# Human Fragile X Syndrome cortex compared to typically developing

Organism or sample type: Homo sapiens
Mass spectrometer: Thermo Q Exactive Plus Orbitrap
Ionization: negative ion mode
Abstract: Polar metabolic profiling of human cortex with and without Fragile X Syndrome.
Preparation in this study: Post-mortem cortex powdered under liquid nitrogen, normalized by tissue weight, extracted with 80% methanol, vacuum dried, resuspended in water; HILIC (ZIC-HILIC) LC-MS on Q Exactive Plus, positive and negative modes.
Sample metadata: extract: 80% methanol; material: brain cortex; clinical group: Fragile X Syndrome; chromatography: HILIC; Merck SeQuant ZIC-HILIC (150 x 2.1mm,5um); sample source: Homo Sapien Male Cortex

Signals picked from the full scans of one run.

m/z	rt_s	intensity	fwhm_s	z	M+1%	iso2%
393.085	505	3.6e4	9	-	-	-
121.028	506	3.4e5	97	-	-	-
182.045	506	3.1e5	23	-	-	-
156.066	506	2.3e5	23	-	-	-
253.002	506	2.2e5	17	-	-	-
364.090	506	1.8e5	10	1	33	14
113.034	506	1.4e5	16	-	-	-
363.074	506	1.2e5	7	1	12	-
125.003	506	1.1e5	20	-	-	-
301.043	506	1.0e5	10	-	-	-
146.024	506	1.0e5	197	-	-	-
183.017	506	9.3e4	13	-	-	-
225.061	506	9.2e4	13	-	-	-
89.020	506	8.2e4	4	-	-	-
313.071	506	7.5e4	4	-	-	-
261.073	506	5.9e4	10	-	-	-
113.047	506	5.6e4	6	-	-	-
422.099	506	5.5e4	7	-	-	-
362.078	506	4.5e4	6	-	-	-
316.035	506	4.4e4	6	-	-	-
220.146	506	4.3e4	7	-	-	-
418.001	506	3.9e4	13	-	-	-
505.107	506	3.7e4	7	-	-	-
225.904	506	3.6e4	14	-	-	-
330.980	506	3.2e4	9	-	-	-
423.095	506	1.8e5	10	1	24	4
374.053	506	4.6e4	12	-	-	-
349.058	507	1.9e5	10	1	13	-
175.013	507	1.6e5	10	-	-	-
165.018	507	1.5e5	20	-	-	-
470.061	507	1.2e5	7	-	-	-
371.083	507	9.4e4	7	1	21	-
328.128	507	9.1e4	10	-	-	-
201.020	507	8.8e4	18	-	-	-
367.052	507	8.3e4	11	-	-	-
273.042	507	6.0e4	10	-	-	-
357.027	507	4.9e4	10	-	-	-
340.560	507	4.8e4	16	-	-	-
302.036	507	4.3e4	9	-	-	-
345.064	507	3.9e4	13	-	-	-
355.979	507	3.3e4	10	-	-	-
378.073	508	1.5e5	11	-	-	-
286.978	508	3.9e4	17	-	-	-
394.100	508	3.7e4	9	-	-	-
249.022	509	2.9e5	13	-	-	-
107.035	509	2.4e5	6	-	-	-
71.012	509	2.3e5	6	-	-	-
113.023	509	2.3e5	16	-	-	-
124.002	509	1.8e5	7	-	-	-
132.056	509	1.1e5	6	-	-	-
396.006	509	6.7e4	10	1	17	23
124.051	509	6.1e4	10	-	-	-
499.052	509	5.9e4	10	-	-	-
123.961	509	5.4e4	14	-	-	-
521.034	509	4.7e4	10	-	-	-
278.002	509	4.4e4	14	-	-	-
185.118	509	4.4e4	10	-	-	-
337.078	509	4.2e4	9	-	-	-
117.007	509	4.0e4	6	-	-	-
375.037	509	1.7e5	13	-	-	-
125.006	510	2.2e5	16	-	-	-
234.991	510	1.4e5	18	1	7	-
126.030	510	1.3e5	27	-	-	-
138.055	510	8.6e4	10	-	-	-
149.986	510	8.1e4	16	-	-	-
112.076	510	7.8e4	13	-	-	-
322.021	510	7.6e4	10	-	-	-
127.002	510	7.4e4	13	-	-	-
189.003	510	7.3e4	11	-	-	-
365.036	510	6.8e4	6	-	-	-
209.030	510	6.0e4	10	-	-	-
273.000	510	5.6e4	12	-	-	-
160.006	510	4.7e4	6	-	-	-
374.041	510	4.4e4	14	-	-	-
251.018	510	3.9e4	6	-	-	-
323.028	510	3.6e4	26	-	-	-
433.086	512	1.8e5	20	-	-	-
453.073	512	1.1e5	22	-	-	-
74.992	512	6.3e4	14	-	-	-
335.095	512	5.1e4	16	-	-	-
257.176	512	4.0e4	4	-	-	-
278.998	512	2.0e5	14	-	-	-
437.020	512	9.1e4	10	1	28	-
578.090	512	3.8e4	16	1	55	-
73.028	513	1.1e5	13	-	-	-
174.999	513	9.5e4	6	-	-	-
175.009	513	9.0e4	7	-	-	-
143.070	513	6.8e4	170	-	-	-
293.043	513	4.9e4	13	-	-	-
314.097	513	4.8e4	10	1	12	-
220.146	513	4.8e4	4	-	-	-
295.093	513	4.7e4	28	-	-	-
226.048	513	3.6e4	4	-	-	-
483.106	513	3.4e4	10	-	-	-
174.062	514	2.3e5	10	-	-	-
110.999	514	4.9e4	20	-	-	-
434.090	514	3.3e4	18	-	-	-
507.116	514	3.2e4	4	-	-	-
152.534	516	2.0e5	17	-	-	-
90.970	516	7.5e4	44	-	-	-
372.055	516	5.0e4	10	-	-	-
117.007	516	3.4e4	6	-	-	-
481.101	516	3.3e4	17	-	-	-
314.085	516	3.2e4	9	-	-	-
599.195	516	4.3e4	27	-	-	-
145.051	517	1.8e5	6	-	-	-
341.109	517	1.2e5	16	1	9	-
358.058	517	9.6e4	11	-	-	-
235.170	517	8.2e4	4	-	-	-
225.099	517	7.8e4	19	-	-	-
169.098	517	5.2e4	6	-	-	-
384.098	517	3.9e4	17	-	-	-
328.047	517	3.2e4	7	-	-	-
390.081	519	2.6e5	17	-	-	-
220.147	519	6.7e4	4	-	-	-
107.049	519	5.0e4	24	-	-	-
228.099	519	3.5e4	21	-	-	-
305.906	519	3.4e4	10	-	-	-
321.037	519	8.9e4	14	-	-	-
339.063	520	8.8e4	17	-	-	-
96.008	520	7.5e4	10	-	-	-
227.165	520	4.7e4	4	-	-	-
276.109	520	4.5e4	20	-	-	-
391.033	520	4.5e4	3	-	-	-
635.144	520	3.9e4	14	-	-	-
306.062	520	1.3e5	23	-	-	-
614.158	520	6.8e4	14	1	27	-
71.012	522	3.4e5	8	-	-	-
254.078	522	2.0e5	28	-	-	-
134.046	522	2.0e5	27	-	-	-
177.039	522	1.8e5	16	-	-	-
313.057	522	1.2e5	17	1	9	-
223.028	522	5.6e4	4	-	-	-
130.039	523	1.3e5	10	-	-	-
146.033	523	9.3e4	17	-	-	-
529.119	523	7.3e4	17	-	-	-
391.085	523	6.0e4	14	-	-	-
304.061	523	5.4e4	8	-	-	-
664.191	523	5.0e4	13	-	-	-
299.056	523	5.0e4	6	-	-	-
316.085	523	4.7e4	21	-	-	-
628.125	523	4.8e4	27	-	-	-
489.143	523	3.9e4	17	1	31	-
328.059	524	2.2e5	20	-	-	-
80.964	524	7.5e4	10	-	-	-
168.042	524	7.2e4	11	-	-	-
271.228	524	5.4e4	4	-	-	-
344.032	524	4.4e4	10	-	-	-
306.095	525	1.3e5	24	-	-	-
306.091	525	1.1e5	25	-	-	-
306.053	525	5.9e4	21	-	-	-
307.114	525	4.9e4	24	-	-	-
382.100	526	3.0e5	25	-	-	-
288.066	526	1.7e5	20	-	-	-
122.984	526	1.6e5	8	-	-	-
306.100	526	7.5e4	17	-	-	-
613.159	526	5.8e4	11	-	-	-
425.137	526	5.1e4	4	-	-	-
344.079	526	6.1e4	20	-	-	-
216.052	527	3.3e5	23	-	-	-
96.992	527	2.9e5	13	-	-	-
130.045	527	1.9e5	8	-	-	-
116.006	527	1.9e5	41	-	-	-
140.011	527	1.7e5	16	-	-	-
522.135	527	1.3e5	17	-	-	-
222.044	527	1.2e5	16	-	-	-
559.068	527	1.0e5	24	-	-	-
335.075	527	8.5e4	11	-	-	-
544.119	527	7.8e4	4	-	-	-
130.098	527	6.4e4	13	-	-	-
309.084	527	5.3e4	16	-	-	-
236.030	527	6.4e4	18	-	-	-
523.130	527	3.5e4	14	-	-	-
343.076	529	3.4e5	23	-	-	-
152.995	529	2.0e5	18	-	-	-
627.123	529	1.8e5	24	-	-	-
389.097	529	1.4e5	17	-	-	-
97.149	529	1.3e5	11	-	-	-
543.115	529	1.1e5	18	-	-	-
315.069	529	1.0e5	23	1	15	-
154.087	529	9.3e4	10	-	-	-
318.022	529	7.6e4	14	-	-	-
331.046	529	7.2e4	13	-	-	-
560.081	529	6.5e4	25	1	17	-
291.029	529	5.6e4	4	-	-	-
296.943	529	5.6e4	4	-	-	-
572.163	529	1.4e5	14	1	43	6
115.075	530	3.1e5	121	-	-	-
397.115	530	2.1e5	15	1	10	-
113.043	530	2.0e5	24	-	-	-
676.093	530	1.9e5	25	-	-	-
283.105	530	6.8e4	23	-	-	-
429.104	530	2.8e5	14	1	11	-
315.081	531	3.0e5	21	-	-	-
186.025	531	1.7e5	31	-	-	-
157.086	531	1.6e5	8	-	-	-
304.115	531	1.2e5	27	-	-	-
612.171	531	1.2e5	16	-	-	-
240.045	531	9.5e4	11	-	-	-
250.093	531	8.3e4	10	-	-	-
503.108	531	5.8e4	17	-	-	-
340.203	531	5.1e4	4	-	-	-
262.226	531	4.6e4	4	-	-	-
482.127	531	4.5e4	4	-	-	-
629.129	531	4.2e4	4	-	-	-
70.028	533	2.0e5	17	-	-	-
329.112	533	1.7e5	10	1	6	-
126.030	533	1.4e5	40	-	-	-
383.084	533	9.4e4	21	-	-	-
152.534	533	8.2e4	7	-	-	-
171.102	534	1.5e5	11	-	-	-
451.087	534	1.4e5	16	-	-	-
130.038	534	1.2e5	6	-	-	-
72.008	534	1.0e5	21	-	-	-
357.107	534	9.8e4	16	1	9	-
351.050	534	8.0e4	25	1	10	-
532.155	534	6.4e4	18	1	20	-
416.026	534	4.8e4	4	-	-	-
130.055	536	2.4e5	11	-	-	-
147.051	536	1.7e5	8	-	-	-
247.039	536	1.5e5	23	1	4	-
343.064	536	1.3e5	20	-	-	-
97.149	536	1.1e5	16	-	-	-
386.062	536	9.0e4	16	-	-	-
176.040	536	7.2e4	10	-	-	-
111.019	536	6.8e4	11	-	-	-
295.228	536	5.6e4	4	-	-	-
349.019	536	5.1e4	18	-	-	-
480.183	536	4.1e4	21	-	-	-
677.096	536	5.1e4	25	1	24	-
239.108	537	1.1e5	6	-	-	-
634.153	537	1.0e5	17	-	-	-
323.092	537	7.4e4	16	-	-	-
337.543	537	6.9e4	7	-	-	-
228.064	537	5.5e4	4	-	-	-
337.078	537	4.8e4	17	-	-	-
411.079	538	2.6e5	20	1	17	-
335.003	538	1.1e5	15	-	-	-
343.091	538	9.8e4	20	-	-	-
468.129	538	8.4e4	24	-	-	-
371.059	538	7.3e4	11	-	-	-
387.045	538	7.1e4	16	-	-	-
454.171	539	2.3e5	13	1	19	3
549.182	539	4.4e4	14	1	22	-
159.065	540	9.0e4	165	-	-	-
127.050	540	8.4e4	34	-	-	-
283.192	540	5.5e4	4	-	-	-
369.068	540	4.6e4	17	-	-	-
378.026	540	4.0e4	7	-	-	-
465.112	540	6.1e4	24	1	20	-
129.091	541	1.8e5	150	-	-	-
504.078	541	4.5e4	11	-	-	-
478.090	541	3.5e4	25	-	-	-
334.126	543	1.9e5	17	1	25	-
662.149	543	1.2e5	14	1	24	-
240.112	543	9.9e4	15	-	-	-
211.001	543	8.1e4	13	-	-	-
165.018	543	6.8e4	7	-	-	-
303.035	543	3.7e4	14	-	-	-
131.081	544	3.4e5	20	-	-	-
267.072	544	1.7e5	20	-	-	-
301.053	544	1.3e5	18	1	34	-
98.023	544	1.3e5	13	-	-	-
161.045	544	8.9e4	16	-	-	-
436.145	544	8.2e4	10	-	-	-
251.078	544	4.9e4	20	-	-	-
479.237	544	4.4e4	13	1	19	-
93.016	544	4.3e4	10	-	-	-
447.991	544	3.5e4	13	-	-	-
329.060	544	2.5e5	16	1	15	-
301.065	546	1.4e5	19	1	12	-
154.086	546	5.6e4	73	-	-	-
132.078	546	5.0e4	13	-	-	-
145.086	546	4.6e4	36	-	-	-
248.043	546	3.9e4	4	-	-	-
272.054	546	8.5e4	18	1	11	-
217.083	547	2.6e5	17	-	-	-
174.064	547	2.6e5	9	-	-	-
269.089	547	7.7e4	23	-	-	-
329.048	547	5.7e4	11	-	-	-
248.984	547	4.6e4	11	-	-	-
368.036	547	4.4e4	13	-	-	-
246.146	547	4.4e4	11	-	-	-
116.034	547	3.7e4	11	-	-	-
247.049	547	3.6e4	14	-	-	-
426.162	547	3.3e4	19	-	-	-
110.071	547	3.2e4	6	-	-	-
504.000	547	3.1e4	14	-	-	-
133.026	548	9.0e4	17	-	-	-
74.992	548	8.6e4	10	-	-	-
142.050	548	8.4e4	19	-	-	-
188.056	548	7.1e4	24	-	-	-
411.129	548	6.3e4	14	-	-	-
326.961	548	4.5e4	13	-	-	-
323.048	548	3.8e4	16	-	-	-
303.024	548	3.4e4	10	-	-	-
320.110	548	3.4e4	23	-	-	-
331.126	548	3.3e4	26	-	-	-
239.127	548	3.3e4	20	-	-	-
320.987	549	8.2e4	17	-	-	-
429.058	550	1.1e5	20	-	-	-
205.960	550	1.1e5	23	-	-	-
138.019	550	5.1e4	32	-	-	-
212.962	550	5.1e4	10	-	-	-
416.027	550	5.0e4	18	-	-	-
148.043	550	4.2e4	25	-	-	-
353.076	550	3.9e4	20	-	-	-
326.026	550	3.8e4	7	-	-	-
394.134	550	6.9e4	13	1	19	-
580.123	550	4.5e4	17	-	-	-
607.078	551	3.3e5	20	1	24	5
302.534	551	1.5e5	20	-	-	-
132.033	551	1.4e5	10	-	-	-
322.045	551	1.2e5	20	-	-	-
337.000	551	1.1e5	13	-	-	-
173.965	551	1.0e5	9	-	-	-
620.138	551	1.0e5	14	1	22	-
251.052	551	1.0e5	23	1	15	-
287.038	551	8.3e4	10	1	23	19
488.104	551	7.3e4	16	1	26	-
215.067	551	7.1e4	12	-	-	-
324.032	551	5.7e4	16	-	-	-
174.059	551	4.4e4	6	-	-	-
118.050	551	4.3e4	27	-	-	-
256.094	551	4.2e4	18	-	-	-
428.057	551	3.9e4	13	-	-	-
322.983	551	3.7e4	14	-	-	-
173.118	551	3.7e4	39	-	-	-
156.066	551	3.7e4	17	-	-	-
324.946	551	3.4e4	19	-	-	-
137.060	551	3.4e4	46	-	-	-
298.070	553	3.5e5	20	1	11	-
154.011	553	2.8e5	16	-	-	-
247.093	553	2.7e5	19	1	10	-
308.099	553	1.2e5	17	-	-	-
278.088	553	1.0e5	18	-	-	-
174.018	553	9.4e4	10	-	-	-
113.054	553	7.6e4	169	-	-	-
207.955	553	4.5e4	14	-	-	-
176.027	553	4.4e4	13	-	-	-
268.086	553	4.3e4	14	-	-	-
189.131	553	4.3e4	27	-	-	-
187.987	553	4.1e4	9	-	-	-
81.044	553	4.0e4	6	-	-	-
150.066	553	3.9e4	7	-	-	-
309.032	553	3.7e4	10	-	-	-
146.027	553	3.6e4	10	-	-	-
309.019	553	3.2e4	7	-	-	-
230.114	554	3.0e5	16	1	11	-
109.039	554	1.9e5	7	-	-	-
203.067	554	1.9e5	17	-	-	-
83.024	554	1.0e5	7	-	-	-
296.038	554	9.2e4	19	-	-	-
174.028	554	9.1e4	6	-	-	-
91.029	554	8.3e4	9	-	-	-
195.050	554	8.2e4	27	-	-	-
131.090	554	7.9e4	75	-	-	-
120.056	554	7.6e4	10	-	-	-
121.051	554	7.4e4	4	-	-	-
243.098	554	7.3e4	22	-	-	-
171.066	554	7.3e4	17	-	-	-
105.045	554	6.4e4	6	-	-	-
86.023	554	5.7e4	26	-	-	-
159.102	554	5.6e4	55	-	-	-
123.055	554	4.9e4	14	-	-	-
198.954	554	4.4e4	27	-	-	-
93.008	554	4.4e4	4	-	-	-
414.977	554	3.5e4	13	-	-	-
213.142	554	3.2e4	9	-	-	-
190.017	556	2.1e5	23	-	-	-
133.013	556	1.7e5	23	-	-	-
339.015	556	9.9e4	12	-	-	-
328.981	556	7.3e4	12	-	-	-
280.104	556	7.0e4	18	-	-	-
230.022	556	5.9e4	17	-	-	-
78.965	556	5.3e4	22	-	-	-
201.016	556	4.7e4	14	-	-	-
124.039	556	3.5e4	12	-	-	-
618.086	556	1.7e5	20	1	23	5
130.022	557	7.3e4	23	-	-	-
135.044	557	5.0e4	20	-	-	-
185.056	557	4.0e4	17	-	-	-
122.032	557	3.7e4	13	-	-	-
126.055	557	3.4e4	16	-	-	-
628.057	557	7.3e4	16	-	-	-
113.023	558	3.7e4	29	-	-	-
145.061	560	2.1e5	10	-	-	-
103.039	560	1.5e5	54	-	-	-
251.003	560	6.3e4	13	-	-	-
295.031	560	5.8e4	10	-	-	-
112.984	560	5.0e4	38	-	-	-
140.071	560	3.2e4	14	-	-	-
186.114	560	3.2e4	25	-	-	-
309.047	560	3.8e4	9	-	-	-
115.075	561	2.4e5	7	1	9	-
132.056	561	2.4e5	6	-	-	-
172.957	561	1.4e5	17	-	-	-
145.051	561	1.4e5	4	-	-	-
83.024	561	1.4e5	6	-	-	-
242.078	561	1.3e5	19	-	-	-
